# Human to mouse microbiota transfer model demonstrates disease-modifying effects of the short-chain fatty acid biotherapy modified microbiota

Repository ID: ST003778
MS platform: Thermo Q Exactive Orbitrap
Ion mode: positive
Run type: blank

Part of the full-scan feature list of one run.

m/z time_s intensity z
146.093 902 2.0e5 -
413.791 902 1.7e5 -
220.920 902 1.4e5 -
197.009 902 1.2e5 -
187.145 902 1.0e5 -
138.068 902 9.6e4 -
110.060 902 8.8e4 -
198.077 902 8.8e4 -
498.342 902 8.8e4 -
166.051 903 1.9e5 -
209.086 903 1.7e5 -
256.082 903 1.1e5 -
210.137 903 1.1e5 -
240.144 903 1.0e5 -
130.933 903 1.0e5 -
274.141 903 8.7e4 -
89.071 904 4.4e5 -
192.044 904 4.1e5 -
222.197 904 3.1e5 -
177.091 904 2.5e5 -
260.912 904 1.9e5 -
151.077 904 1.3e5 -
227.139 904 1.3e5 -
188.942 904 1.2e5 -
155.129 904 1.2e5 -
152.087 904 1.1e5 -
240.132 904 9.3e4 -
362.242 904 9.3e4 -
139.024 904 8.9e4 -
155.982 905 1.4e5 -
166.108 905 1.3e5 -
233.139 906 1.4e5 -
117.066 906 1.4e5 -
173.081 906 1.1e5 -
343.307 907 2.7e5 -
225.060 907 1.3e5 -
474.805 907 1.1e5 -
149.071 907 9.3e4 -
225.197 908 1.3e5 -
360.182 908 1.2e5 -
136.097 908 1.0e5 -
290.885 910 1.8e5 -
318.203 910 9.5e4 -
340.192 911 1.7e5 -
262.144 911 1.1e5 -
333.146 911 1.0e5 -
252.159 911 9.5e4 -
183.020 912 2.9e5 -
434.814 912 9.2e4 -
255.219 913 8.7e4 -
97.995 913 8.4e4 -
205.002 914 1.4e5 -
92.047 914 9.6e4 -
172.170 914 9.4e4 -
212.129 915 2.6e5 -
212.056 915 1.6e5 -
340.179 915 1.5e5 -
212.068 915 1.4e5 -
340.204 915 1.4e5 -
244.994 915 1.2e5 -
238.977 915 1.1e5 -
168.114 915 9.9e4 -
215.176 915 9.8e4 -
453.278 915 1.6e5 -
101.984 915 1.2e5 -
278.173 915 1.0e5 -
344.940 915 1.0e5 -
297.145 915 8.7e4 -
195.975 915 8.6e4 -
157.109 916 2.1e5 -
184.074 916 2.0e5 -
128.082 916 8.9e4 -
308.218 917 9.7e4 -
114.066 917 8.7e4 -
127.087 917 8.5e4 -
192.126 918 2.7e5 -
340.192 918 2.2e5 -
212.061 918 2.2e5 -
340.316 918 1.5e5 -
212.123 918 1.4e5 -
121.045 919 1.9e5 -
236.896 919 1.1e5 -
115.123 919 9.6e4 -
373.258 919 8.9e4 -
310.076 920 2.6e5 -
235.118 920 9.6e4 -
184.061 920 9.5e4 -
123.085 921 9.5e4 -
233.139 922 1.3e5 -
122.547 922 1.0e5 -
183.033 923 1.2e5 -
138.065 923 1.1e5 -
413.791 923 1.1e5 -
177.025 924 4.3e5 -
124.100 924 1.4e5 -
221.118 924 9.7e4 -
240.144 924 9.6e4 -
198.077 924 9.3e4 -
450.788 924 9.0e4 -
278.212 925 1.7e5 -
340.719 925 1.3e5 -
114.103 925 1.2e5 -
199.007 925 1.1e5 -
238.144 925 9.6e4 -
109.081 925 8.8e4 -
166.046 926 1.2e5 -
212.016 926 9.1e4 -
250.892 927 3.5e5 -
212.176 927 1.6e5 -
201.133 927 1.4e5 -
218.043 927 1.3e5 -
456.803 927 1.2e5 -
214.126 928 1.5e5 -
390.830 928 1.5e5 -
293.180 928 1.1e5 -
120.102 928 1.1e5 -
157.098 928 9.7e4 -
86.060 928 9.0e4 -
184.921 929 4.3e5 -
324.858 929 2.2e5 -
276.886 929 1.1e5 -
148.040 929 1.1e5 -
237.180 930 2.1e5 -
242.911 930 2.0e5 -
313.176 930 8.7e4 -
216.124 930 8.6e4 -
268.117 931 2.7e5 -
342.266 931 1.4e5 -
159.169 931 1.1e5 -
204.916 931 9.8e4 -
362.242 931 9.5e4 -
613.417 931 8.7e4 -
702.496 932 1.2e5 -
312.892 932 1.0e5 -
238.109 933 1.5e5 -
306.859 934 1.4e5 -
350.848 935 1.1e5 -
342.858 935 9.8e4 -
266.866 936 3.5e5 -
146.926 936 2.0e5 -
194.104 936 1.2e5 -
466.762 936 9.2e4 -
235.913 936 8.6e4 -
340.180 937 1.4e5 -
472.776 938 1.3e5 -
343.154 938 1.2e5 -
278.174 938 1.1e5 -
558.831 938 9.5e4 -
284.867 938 3.8e5 -
228.233 938 9.0e4 -
454.381 938 8.9e4 -
318.843 938 8.8e4 -
340.226 939 2.7e5 -
212.068 939 1.8e5 -
258.885 939 1.7e5 -
340.204 939 1.6e5 -
265.239 939 1.4e5 -
334.874 939 9.9e4 -
340.303 940 2.7e5 -
212.117 940 2.5e5 -
406.805 940 1.9e5 -
366.814 940 1.3e5 -
227.199 940 1.2e5 -
254.103 940 1.1e5 -
682.521 940 1.0e5 -
123.007 940 9.2e4 -
158.092 941 2.3e5 -
195.066 941 9.5e4 -
307.213 941 9.0e4 -
274.140 941 8.5e4 -
222.136 942 1.5e5 -
453.410 943 1.5e5 -
147.588 943 1.1e5 -
148.040 943 9.4e4 -
206.166 944 2.4e5 -
192.628 944 8.4e4 -
112.112 945 1.7e5 -
142.051 946 1.2e5 -
142.123 946 9.9e4 -
292.172 947 1.3e5 -
293.234 947 9.4e4 -
215.176 947 9.1e4 -
143.011 949 9.6e4 -
291.146 950 9.0e4 -
340.194 951 1.3e5 -
328.866 951 1.2e5 -
302.566 951 1.0e5 -
172.170 951 9.1e4 -
453.278 952 1.4e5 -
199.128 952 1.1e5 -
413.289 955 3.0e5 -
322.833 955 1.4e5 -
120.102 955 1.0e5 -
106.050 955 9.7e4 -
488.751 956 1.3e5 -
158.118 956 9.2e4 -
110.060 956 8.7e4 -
300.841 958 3.1e5 -
247.127 958 2.0e5 -
275.174 958 1.1e5 -
122.547 958 9.9e4 -
139.024 958 9.2e4 -
256.165 958 9.0e4 -
324.228 958 2.2e5 -
212.062 958 1.3e5 -
493.247 958 1.3e5 -
340.804 958 1.3e5 -
227.199 958 1.1e5 -
679.573 958 9.2e4 -
186.077 958 8.7e4 -
310.201 958 8.6e4 -
492.251 959 2.7e5 -
382.793 959 1.4e5 -
220.134 959 1.2e5 -
628.734 959 1.2e5 -
130.134 959 1.1e5 -
422.778 960 1.5e5 -
233.915 960 8.7e4 -
244.884 961 1.0e5 -
205.102 961 9.6e4 -
171.121 961 8.7e4 -
163.133 961 8.4e4 -
170.104 962 3.2e5 -
143.155 962 2.2e5 -
453.278 962 1.4e5 -
131.129 962 1.4e5 -
180.103 962 1.0e5 -
504.725 963 1.7e5 -
277.731 963 1.1e5 -
462.851 963 1.0e5 -
240.144 963 9.7e4 -
227.152 964 1.1e5 -
202.048 964 9.6e4 -
321.095 965 1.4e5 -
424.775 965 9.0e4 -
320.219 966 8.7e4 -
348.258 966 8.5e4 -
398.325 967 1.3e5 -
227.199 967 1.0e5 -
358.802 967 9.6e4 -
252.869 967 9.1e4 -
155.982 967 8.9e4 -
128.082 968 1.0e5 -
269.129 968 8.5e4 -
270.083 969 1.5e5 -
404.778 969 8.9e4 -
89.071 970 3.5e5 -
198.077 971 9.3e4 -
293.161 971 8.8e4 -
453.278 972 1.4e5 -
184.061 972 8.7e4 -
277.096 973 1.3e5 -
340.719 973 1.2e5 -
744.663 973 9.3e4 -
201.132 973 8.8e4 -
327.051 973 8.5e4 -
344.841 974 1.9e5 -
544.752 974 9.5e4 -
277.731 974 9.2e4 -
300.707 974 1.2e5 -
185.129 974 9.3e4 -
227.139 974 9.1e4 -
136.097 974 8.6e4 -
212.062 975 1.7e5 -
220.890 975 1.3e5 -
336.228 975 1.1e5 -
224.186 976 8.7e4 -
360.182 976 8.6e4 -
204.124 977 1.1e5 -
144.102 977 8.9e4 -
428.823 978 1.1e5 -
193.142 979 2.7e5 -
278.174 979 9.4e4 -
235.118 979 9.3e4 -
744.665 980 1.2e5 -
302.565 980 9.2e4 -
104.107 981 1.2e5 -
307.214 981 9.1e4 -
440.750 981 8.9e4 -
130.134 981 8.8e4 -
249.046 982 4.3e5 -
274.859 982 1.6e5 -
340.204 982 1.4e5 -
212.069 982 1.2e5 -
122.547 982 1.1e5 -
152.071 982 1.1e5 -
178.123 982 9.8e4 -
444.797 983 1.3e5 -
239.150 983 9.3e4 -
420.752 983 9.0e4 -
212.129 984 2.0e5 -
340.327 984 1.9e5 -
287.002 984 1.3e5 -
212.057 984 1.1e5 -
314.208 984 9.0e4 -
644.708 985 2.0e5 -
193.134 985 9.9e4 -
456.724 986 9.3e4 -
333.147 987 2.7e5 -
113.071 987 9.4e4 -
343.155 988 1.2e5 -
198.077 988 9.3e4 -
453.278 989 1.4e5 -
270.182 989 8.8e4 -
679.572 989 8.7e4 -
296.197 990 2.3e5 -
438.752 990 1.5e5 -
161.905 990 9.9e4 -
176.093 990 2.1e5 -
268.191 990 1.2e5 -
370.232 990 1.2e5 -
142.117 990 1.0e5 -
297.145 990 9.7e4 -
640.699 990 9.2e4 -
544.752 990 9.1e4 -
120.102 990 8.9e4 -
182.154 990 8.4e4 -
122.946 991 1.6e5 -
284.838 991 1.5e5 -
398.325 991 1.3e5 -
270.084 991 8.9e4 -
227.139 991 8.4e4 -
340.191 992 1.7e5 -
122.547 992 1.4e5 -
478.743 992 1.1e5 -
606.753 994 1.6e5 -
171.092 994 1.2e5 -
204.006 994 1.0e5 -
98.995 994 8.5e4 -
245.979 995 1.3e5 -
278.174 995 1.0e5 -
327.051 995 9.4e4 -
170.088 996 4.4e5 -
340.316 996 1.5e5 -
462.770 996 1.0e5 -
238.181 996 9.5e4 -
288.008 997 3.0e5 -
638.701 997 1.9e5 -
536.674 997 1.6e5 -
212.062 997 1.1e5 -
226.084 998 9.2e4 -
236.865 999 2.0e5 -
760.638 999 1.5e5 -
454.726 999 1.5e5 -
233.139 999 1.4e5 -
174.113 999 1.2e5 -
107.066 999 9.8e4 -
293.234 1000 9.1e4 -
212.057 1001 1.5e5 -
218.867 1002 2.7e5 -
180.872 1002 2.3e5 -
177.879 1002 1.6e5 -
452.358 1002 1.5e5 -
212.112 1002 1.2e5 -
214.119 1002 9.1e4 -
115.123 1002 8.9e4 -
260.858 1003 3.7e5 -
338.833 1003 3.4e5 -
100.112 1003 2.0e5 -
624.725 1003 1.4e5 -
362.813 1003 1.4e5 -
302.565 1003 1.3e5 -
436.727 1003 1.2e5 -
227.152 1003 1.1e5 -
378.215 1003 9.3e4 -
126.078 1004 1.9e5 -
660.682 1004 1.9e5 -
322.858 1004 1.8e5 -
538.671 1004 1.1e5 -
226.192 1004 1.1e5 -
844.619 1004 1.0e5 -
234.841 1005 2.1e5 -
340.204 1005 1.4e5 -
453.278 1005 1.4e5 -
154.918 1005 1.3e5 -
676.656 1005 9.9e4 -
358.802 1005 9.8e4 -
308.218 1005 8.4e4 -
376.789 1005 4.3e5 -
212.129 1005 2.3e5 -
340.327 1005 2.3e5 -
460.771 1005 2.1e5 -
372.780 1005 1.6e5 -
290.833 1005 1.6e5 -
160.181 1005 1.5e5 -
318.813 1005 1.2e5 -
270.084 1005 1.0e5 -
292.171 1006 1.0e5 -
273.201 1006 9.8e4 -
138.981 1006 8.6e4 -
360.815 1007 3.3e5 -
332.162 1007 3.2e5 -
340.303 1007 2.6e5 -
278.830 1007 2.2e5 -
212.117 1007 1.9e5 -
328.047 1007 1.2e5 -
544.753 1007 1.0e5 -
332.789 1008 3.0e5 -
300.812 1008 2.4e5 -
560.726 1008 1.9e5 -
